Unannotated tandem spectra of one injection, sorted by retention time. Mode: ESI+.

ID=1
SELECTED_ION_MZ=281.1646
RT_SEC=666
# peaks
57.0731 (Intensität 1),
93.0346 (Intensität 1),
121.0285 (Intensität 4),
122.0317 (Intensität 4),
123.0336 (Intensität 3),
149.0232 (Intensität 58),
150.0267 (Intensität 83),
151.0284 (Intensität 100),
205.0869 (Intensität 4),
206.0900 (Intensität 7),
207.0904 (Intensität 19),
281.1661 (Intensität 25)
//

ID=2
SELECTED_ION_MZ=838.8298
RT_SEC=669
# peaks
184.0730 (Intensität 2),
521.2585 (Intensität 3),
537.5247 (Intensität 29),
551.5079 (Intensität 12),
565.5546 (Intensität 100),
579.5308 (Intensität 7),
593.5815 (Intensität 5),
621.6101 (Intensität 1),
761.4755 (Intensität 2),
761.5209 (Intensität 4),
773.5383 (Intensität 3),
773.5623 (Intensität 2),
778.6144 (Intensität 2),
779.6060 (Intensität 3),
780.5297 (Intensität 1),
780.5668 (Intensität 2),
791.5480 (Intensität 2),
821.7995 (Intensität 15),
838.8220 (Intensität 80)
//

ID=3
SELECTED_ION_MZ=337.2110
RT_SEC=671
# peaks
59.0627 (Intensität 100),
104.9904 (Intensität 1),
232.9816 (Intensität 2),
269.0008 (Intensität 2),
279.0964 (Intensität 2),
320.2859 (Intensität 2),
337.2127 (Intensität 67)
//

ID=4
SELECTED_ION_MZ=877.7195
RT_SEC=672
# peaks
575.5063 (Intensität 2),
576.5046 (Intensität 4),
577.5190 (Intensität 53),
578.5212 (Intensität 100),
580.5394 (Intensität 3),
603.5328 (Intensität 28),
604.5379 (Intensität 62),
860.7774 (Intensität 5)
//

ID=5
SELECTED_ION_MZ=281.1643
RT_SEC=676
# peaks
65.0425 (Intensität 1),
93.0351 (Intensität 1),
121.0297 (Intensität 4),
122.0330 (Intensität 4),
123.0348 (Intensität 4),
149.0238 (Intensität 65),
150.0264 (Intensität 82),
151.0285 (Intensität 100),
205.0880 (Intensität 4),
206.0885 (Intensität 10),
207.0916 (Intensität 19),
281.1661 (Intensität 29)
//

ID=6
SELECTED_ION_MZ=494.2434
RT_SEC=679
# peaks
88.1117 (Intensität 4),
102.1271 (Intensität 40),
103.1303 (Intensität 23),
104.0955 (Intensität 2),
104.1372 (Intensität 2),
113.1017 (Intensität 1),
167.9976 (Intensität 6),
181.1035 (Intensität 4),
277.2237 (Intensität 8),
293.1901 (Intensität 18),
295.2245 (Intensität 13),
309.2384 (Intensität 7),
325.2075 (Intensität 1),
343.2278 (Intensität 3),
391.3031 (Intensität 2),
433.9695 (Intensität 3),
434.1297 (Intensität 2),
444.2009 (Intensität 2),
462.2011 (Intensität 3),
476.2244 (Intensität 85),
476.2708 (Intensität 3),
494.2388 (Intensität 100)
//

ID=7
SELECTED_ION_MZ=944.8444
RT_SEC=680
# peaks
367.3409 (Intensität 1),
369.3507 (Intensität 9),
370.3531 (Intensität 1),
551.5029 (Intensität 1),
559.4695 (Intensität 1),
575.5216 (Intensität 1),
577.5194 (Intensität 1),
601.5142 (Intensität 1),
603.5388 (Intensität 3),
605.5490 (Intensität 1),
623.5744 (Intensität 25),
645.5427 (Intensität 1),
645.6141 (Intensität 23),
647.5806 (Intensität 4),
671.6044 (Intensität 7),
673.5836 (Intensität 1),
673.6506 (Intensität 2),
927.7857 (Intensität 1),
927.8224 (Intensität 1),
927.8617 (Intensität 2),
927.9743 (Intensität 1),
944.8487 (Intensität 100)
//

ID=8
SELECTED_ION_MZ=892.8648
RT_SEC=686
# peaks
549.4893 (Intensität 4),
575.3781 (Intensität 2),
577.5164 (Intensität 6),
591.5717 (Intensität 12),
593.5856 (Intensität 41),
605.5418 (Intensität 3),
612.6191 (Intensität 3),
619.5339 (Intensität 1),
619.6036 (Intensität 45),
621.6152 (Intensität 10),
647.6086 (Intensität 2),
647.6374 (Intensität 7),
675.6669 (Intensität 2),
810.6331 (Intensität 2),
827.6633 (Intensität 6),
827.6989 (Intensität 1),
834.6004 (Intensität 2),
845.6992 (Intensität 1),
857.7166 (Intensität 9),
875.7213 (Intensität 2),
875.8491 (Intensität 11),
892.8607 (Intensität 100)
//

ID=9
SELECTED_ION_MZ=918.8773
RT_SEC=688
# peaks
369.3591 (Intensität 1),
575.5002 (Intensität 10),
577.5033 (Intensität 2),
603.5132 (Intensität 1),
603.5373 (Intensität 2),
605.5556 (Intensität 1),
613.8960 (Intensität 3),
614.8805 (Intensität 1),
614.9047 (Intensität 1),
617.5739 (Intensität 1),
617.5959 (Intensität 1),
619.6006 (Intensität 17),
621.6168 (Intensität 39),
645.6169 (Intensität 49),
647.6292 (Intensität 10),
673.6384 (Intensität 3),
673.6600 (Intensität 2),
858.7347 (Intensität 2),
883.9340 (Intensität 2),
901.8553 (Intensität 7),
901.9360 (Intensität 3),
918.8744 (Intensität 100)
//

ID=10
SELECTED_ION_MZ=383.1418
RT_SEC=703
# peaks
104.9931 (Intensität 1),
301.1406 (Intensität 100),
365.3179 (Intensität 1),
383.1436 (Intensität 12)
//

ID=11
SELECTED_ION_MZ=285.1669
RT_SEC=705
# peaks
88.1134 (Intensität 2),
98.9806 (Intensität 2),
145.1006 (Intensität 2),
155.0302 (Intensität 19),
155.0806 (Intensität 1),
165.0028 (Intensität 4),
173.0398 (Intensität 4),
181.0134 (Intensität 14),
184.0992 (Intensität 1),
199.0235 (Intensität 3),
203.0353 (Intensität 2),
225.0601 (Intensität 3),
226.9954 (Intensität 33),
229.1062 (Intensität 10),
243.1496 (Intensität 3),
244.0331 (Intensität 1),
249.1829 (Intensität 2),
267.1867 (Intensität 3),
267.2328 (Intensität 2),
268.1111 (Intensität 2),
268.1844 (Intensität 2),
285.1673 (Intensität 100)
//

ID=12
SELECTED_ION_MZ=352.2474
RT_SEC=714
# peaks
74.0979 (Intensität 100),
86.0996 (Intensität 1),
149.0231 (Intensität 1),
279.0928 (Intensität 2),
352.2498 (Intensität 52)
//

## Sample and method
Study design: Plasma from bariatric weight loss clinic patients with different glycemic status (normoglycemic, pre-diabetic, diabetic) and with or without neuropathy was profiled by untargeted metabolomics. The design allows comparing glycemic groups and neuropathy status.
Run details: run type: pooled QC; method: reversed-phase LC-MS positive mode QTOF
Project: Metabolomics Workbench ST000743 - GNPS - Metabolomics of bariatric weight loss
